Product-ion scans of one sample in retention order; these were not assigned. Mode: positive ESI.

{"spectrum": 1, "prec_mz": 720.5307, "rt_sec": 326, "mz": [100.111,184.073,415.176,500.482,518.487,621.346,650.414,680.428,680.459,690.994,720.530], "intensity": [21,49,19,54,75,574,12,44,17,93,999]}

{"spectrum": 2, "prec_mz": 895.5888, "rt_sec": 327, "mz": [184.073,701.558,895.585], "intensity": [156,999,190]}

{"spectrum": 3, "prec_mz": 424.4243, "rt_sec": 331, "mz": [59.063,149.023,195.033,239.150,364.199,364.226,364.273,407.342,424.429], "intensity": [999,30,27,70,48,27,43,56,595]}

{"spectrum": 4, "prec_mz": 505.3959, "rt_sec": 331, "mz": [59.063,187.102,195.036,444.984,445.381,470.364,505.402], "intensity": [679,20,15,31,23,79,999]}

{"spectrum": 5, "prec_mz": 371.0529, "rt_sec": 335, "mz": [59.064,114.951,116.968,134.980,136.935,162.949,177.144,184.849,195.037,195.057,252.951,268.253,268.945,293.008,310.995,311.012,329.001,329.025,329.039,353.047,371.055], "intensity": [56,37,311,77,24,53,28,76,754,68,44,46,40,24,55,55,159,38,38,39,999]}

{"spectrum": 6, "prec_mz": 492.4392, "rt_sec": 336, "mz": [57.070,85.101,99.120,149.020,166.097,195.030,251.044,289.176,289.192,307.112,363.170,369.017,397.080,419.236,429.376,447.316,447.347,447.373,475.182,475.267,475.295,492.435], "intensity": [33,42,44,49,24,26,117,32,39,341,494,49,34,513,805,27,406,40,28,28,999,657]}

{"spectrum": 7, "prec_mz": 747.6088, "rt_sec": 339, "mz": [184.074,689.558,729.588,747.599], "intensity": [379,999,35,682]}

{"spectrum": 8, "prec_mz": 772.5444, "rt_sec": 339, "mz": [184.074,653.472,711.542,712.542,772.546], "intensity": [131,14,6,110,999]}

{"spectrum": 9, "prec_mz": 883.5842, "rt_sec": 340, "mz": [100.114,184.073,689.557,711.537,824.599,866.415], "intensity": [58,230,999,29,21,21]}

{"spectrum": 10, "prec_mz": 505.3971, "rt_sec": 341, "mz": [59.063,59.077,429.365,488.351,505.395], "intensity": [365,52,31,16,999]}

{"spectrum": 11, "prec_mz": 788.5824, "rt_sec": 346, "mz": [184.073,730.537,788.592], "intensity": [150,999,179]}

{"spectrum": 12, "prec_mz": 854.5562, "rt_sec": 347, "mz": [184.073,577.516,837.554], "intensity": [947,999,79]}

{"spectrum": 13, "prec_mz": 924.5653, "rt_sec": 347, "mz": [184.073,730.535,924.570], "intensity": [116,999,270]}

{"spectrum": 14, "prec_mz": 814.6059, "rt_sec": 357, "mz": [184.073,756.552,814.603], "intensity": [127,999,183]}

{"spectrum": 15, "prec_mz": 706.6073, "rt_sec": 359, "mz": [124.999,184.073,185.077,186.078,187.081,688.572], "intensity": [24,999,445,340,46,48]}

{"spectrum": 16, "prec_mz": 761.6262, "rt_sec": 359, "mz": [184.074,703.575,761.624], "intensity": [236,999,139]}

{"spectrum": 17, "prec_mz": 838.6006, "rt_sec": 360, "mz": [184.074,780.553,838.606], "intensity": [108,999,150]}

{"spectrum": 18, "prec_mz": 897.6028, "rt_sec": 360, "mz": [184.073,703.574,897.599], "intensity": [175,999,173]}

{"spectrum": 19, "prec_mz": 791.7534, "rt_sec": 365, "mz": [184.074,369.352,370.354,386.378,387.369,404.388,405.391,608.468,732.464,778.528,780.557,782.565,783.570,784.570,791.752], "intensity": [130,972,999,32,25,312,365,54,64,35,26,217,228,25,45]}

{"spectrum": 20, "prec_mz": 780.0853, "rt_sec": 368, "mz": [184.073,596.470,720.463,778.036], "intensity": [999,80,88,31]}

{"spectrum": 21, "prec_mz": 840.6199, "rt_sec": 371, "mz": [184.074,782.569,840.618], "intensity": [106,999,236]}

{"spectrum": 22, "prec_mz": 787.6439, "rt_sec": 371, "mz": [184.073,185.076,478.326,668.494,727.569,729.587], "intensity": [325,20,20,27,72,999]}

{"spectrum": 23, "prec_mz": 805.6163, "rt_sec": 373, "mz": [146.982,184.073,600.505,621.484,622.486,645.486,745.480,746.476,769.467,782.570,783.581,787.613,802.925,805.614], "intensity": [11,373,16,25,97,10,18,130,8,68,11,8,8,999]}

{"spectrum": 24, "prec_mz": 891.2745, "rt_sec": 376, "mz": [59.064,59.073,184.071,550.332,614.518,614.589,631.557,831.513,831.548,832.564,833.556,833.582,891.271], "intensity": [55,25,83,26,19,25,19,72,14,310,103,172,999]}

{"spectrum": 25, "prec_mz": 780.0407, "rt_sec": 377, "mz": [125.003,184.073,185.077,186.076,730.617,732.545,733.556,734.559,734.591,735.559,736.579,751.613,754.534,755.530,758.567,759.571,760.575,771.571], "intensity": [24,999,96,35,66,229,439,340,25,148,33,25,93,51,364,506,246,34]}

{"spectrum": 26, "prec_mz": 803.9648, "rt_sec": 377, "mz": [184.073,185.076,782.567,783.570,784.571], "intensity": [582,54,975,999,198]}

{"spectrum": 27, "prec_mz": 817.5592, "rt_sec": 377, "mz": [184.074,185.077,550.337,645.472,758.576,759.567,782.563,782.588,783.574,784.561,784.594,785.568,805.540,806.560,806.603,807.540,807.566,807.590,808.578,809.571,810.580,810.616], "intensity": [385,54,36,48,70,999,114,28,180,95,71,33,45,202,27,27,44,51,191,145,37,39]}

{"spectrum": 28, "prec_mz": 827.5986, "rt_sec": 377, "mz": [124.998,184.075,782.569,806.558,827.593], "intensity": [5,203,243,56,999]}

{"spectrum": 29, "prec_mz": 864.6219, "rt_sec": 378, "mz": [184.073,806.567,864.619], "intensity": [105,999,155]}

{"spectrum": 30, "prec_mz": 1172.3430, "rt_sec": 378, "mz": [184.077,718.578,732.559,733.551,744.564,745.451,745.499,758.531,758.560,758.575,780.555,782.545,782.577,783.567,783.584,794.583,804.543,804.583,805.557,806.546,806.574,1172.337], "intensity": [130,77,227,80,61,81,61,61,99,232,366,349,717,94,62,84,811,154,63,261,232,999]}

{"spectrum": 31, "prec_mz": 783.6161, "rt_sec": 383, "mz": [86.098,125.000,184.073,185.076,497.342,781.057], "intensity": [31,67,999,415,26,144]}

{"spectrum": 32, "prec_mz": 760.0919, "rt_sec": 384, "mz": [86.098,125.000,184.073,185.076,757.128], "intensity": [31,58,999,280,40]}

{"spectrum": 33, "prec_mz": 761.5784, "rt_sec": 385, "mz": [125.000,184.074,185.076,186.078,187.081,759.128,761.576], "intensity": [6,254,102,73,9,11,999]}

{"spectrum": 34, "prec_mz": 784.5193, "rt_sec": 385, "mz": [125.000,184.073,185.077,186.078,782.059], "intensity": [27,999,347,131,57]}

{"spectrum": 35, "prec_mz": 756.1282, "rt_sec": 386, "mz": [125.001,184.073,732.533,733.532,734.555], "intensity": [34,999,39,25,113]}

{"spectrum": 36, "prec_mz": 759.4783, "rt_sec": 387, "mz": [86.098,125.000,184.073,185.076,496.337,497.341,757.134], "intensity": [36,76,999,388,24,28,125]}

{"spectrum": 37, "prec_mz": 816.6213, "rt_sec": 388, "mz": [184.073,758.567,808.580,816.615], "intensity": [148,999,25,183]}

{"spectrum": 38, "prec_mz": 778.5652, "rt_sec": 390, "mz": [184.073,478.329,502.326,503.329,579.531,637.515,732.558,758.566,759.567,760.576,778.560], "intensity": [265,17,21,21,140,98,17,542,22,12,999]}

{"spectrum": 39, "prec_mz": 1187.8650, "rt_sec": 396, "mz": [184.072,747.567,758.565,759.570,772.583,773.589,782.565,783.568,784.579,785.584,786.590,796.583,806.562,807.566,808.580,809.583,810.585,832.583,1187.849], "intensity": [133,22,194,99,72,30,233,106,999,371,36,21,332,182,669,271,26,21,148]}

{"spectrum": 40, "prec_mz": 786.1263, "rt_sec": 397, "mz": [86.098,125.000,184.073,185.076,783.056], "intensity": [21,47,999,225,38]}

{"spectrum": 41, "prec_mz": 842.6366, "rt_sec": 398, "mz": [184.073,784.583,842.635], "intensity": [111,999,143]}

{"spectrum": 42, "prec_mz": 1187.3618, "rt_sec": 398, "mz": [184.073,746.562,747.484,758.564,759.571,766.563,772.581,780.543,781.550,782.566,784.579,785.586,786.594,796.596,797.576,806.560,807.570,808.582,809.586,810.595,1187.356], "intensity": [94,32,24,166,83,37,147,23,33,175,999,137,25,27,22,383,65,437,73,27,258]}

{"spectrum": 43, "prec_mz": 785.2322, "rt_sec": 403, "mz": [86.098,125.000,184.073,185.076], "intensity": [21,40,999,68]}

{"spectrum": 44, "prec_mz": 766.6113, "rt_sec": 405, "mz": [125.000,184.074,480.344,526.327,625.519,764.112], "intensity": [22,999,23,58,687,50]}

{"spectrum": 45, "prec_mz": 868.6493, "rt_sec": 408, "mz": [184.074,810.599,868.650], "intensity": [101,999,160]}

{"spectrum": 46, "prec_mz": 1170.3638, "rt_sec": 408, "mz": [184.073,734.564,735.572,760.582,761.586,762.589,768.596,769.593,784.583,785.588,786.592,794.602,810.600,811.605,1170.359], "intensity": [117,46,45,999,831,195,32,31,422,392,119,30,63,61,81]}

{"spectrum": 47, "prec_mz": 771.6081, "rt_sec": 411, "mz": [184.073,185.076,186.077,504.344,577.515,599.500,630.543,723.492,760.581,761.590,762.590,763.585,764.593,771.599], "intensity": [232,39,20,9,17,42,13,70,453,50,58,56,21,999]}

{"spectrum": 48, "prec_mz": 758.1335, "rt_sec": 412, "mz": [124.999,184.074], "intensity": [22,999]}

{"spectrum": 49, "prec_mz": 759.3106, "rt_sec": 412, "mz": [124.999,184.073,185.077,734.567,757.548], "intensity": [34,999,116,23,24]}

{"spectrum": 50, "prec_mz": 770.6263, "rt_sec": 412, "mz": [184.073,185.076,186.078,629.541,760.582,761.586,762.589,763.592,768.113], "intensity": [999,103,41,112,323,665,605,223,23]}

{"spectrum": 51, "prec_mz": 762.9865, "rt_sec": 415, "mz": [125.000,184.073,185.076,186.078,760.142], "intensity": [34,999,344,133,36]}

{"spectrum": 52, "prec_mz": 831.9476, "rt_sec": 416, "mz": [184.073,185.076,810.595,811.600,812.601], "intensity": [432,34,951,999,148]}

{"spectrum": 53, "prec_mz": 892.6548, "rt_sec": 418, "mz": [184.072,834.598,892.653], "intensity": [110,999,117]}

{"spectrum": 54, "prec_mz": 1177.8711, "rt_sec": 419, "mz": [184.073,734.570,748.607,758.564,760.586,761.586,762.584,782.561,783.562,784.572,785.583,786.597,787.599,794.581,808.580,809.568,810.599,811.595,811.627,812.612,834.596,1177.874], "intensity": [241,77,49,146,927,203,45,108,40,128,93,944,219,39,184,36,999,238,66,34,85,198]}

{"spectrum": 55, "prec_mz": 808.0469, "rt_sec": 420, "mz": [184.073,185.076,786.599,787.603,788.606], "intensity": [371,38,818,999,344]}

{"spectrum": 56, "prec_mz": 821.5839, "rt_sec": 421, "mz": [184.074,185.076,649.517,763.583,773.501,786.591,787.601,788.604,789.614,808.585,810.595,811.603,812.608,813.611,814.589,814.623], "intensity": [999,138,102,44,87,150,200,172,89,59,577,222,316,266,29,105]}

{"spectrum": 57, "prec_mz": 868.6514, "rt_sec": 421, "mz": [184.073,810.598,868.651], "intensity": [102,999,155]}

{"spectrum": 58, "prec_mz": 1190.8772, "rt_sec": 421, "mz": [184.074,749.500,760.581,761.584,784.565,784.593,785.582,786.594,787.602,788.607,808.580,809.581,810.598,811.605,812.612,832.573,834.591,834.624,1048.765,1190.881], "intensity": [111,26,269,141,31,28,33,999,199,39,303,156,827,354,22,22,56,21,20,214]}

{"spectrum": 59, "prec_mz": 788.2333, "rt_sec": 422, "mz": [86.098,125.000,184.073,185.076,186.077,785.078], "intensity": [22,44,999,235,26,27]}

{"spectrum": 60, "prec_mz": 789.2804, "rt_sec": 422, "mz": [125.000,184.073,185.076,186.078], "intensity": [30,999,284,140]}

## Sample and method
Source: Homo sapiens
Method: positive mode
Time: baseline
Treatment: before aromatase inhibitor therapy
Clinical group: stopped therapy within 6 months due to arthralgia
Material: serum
Data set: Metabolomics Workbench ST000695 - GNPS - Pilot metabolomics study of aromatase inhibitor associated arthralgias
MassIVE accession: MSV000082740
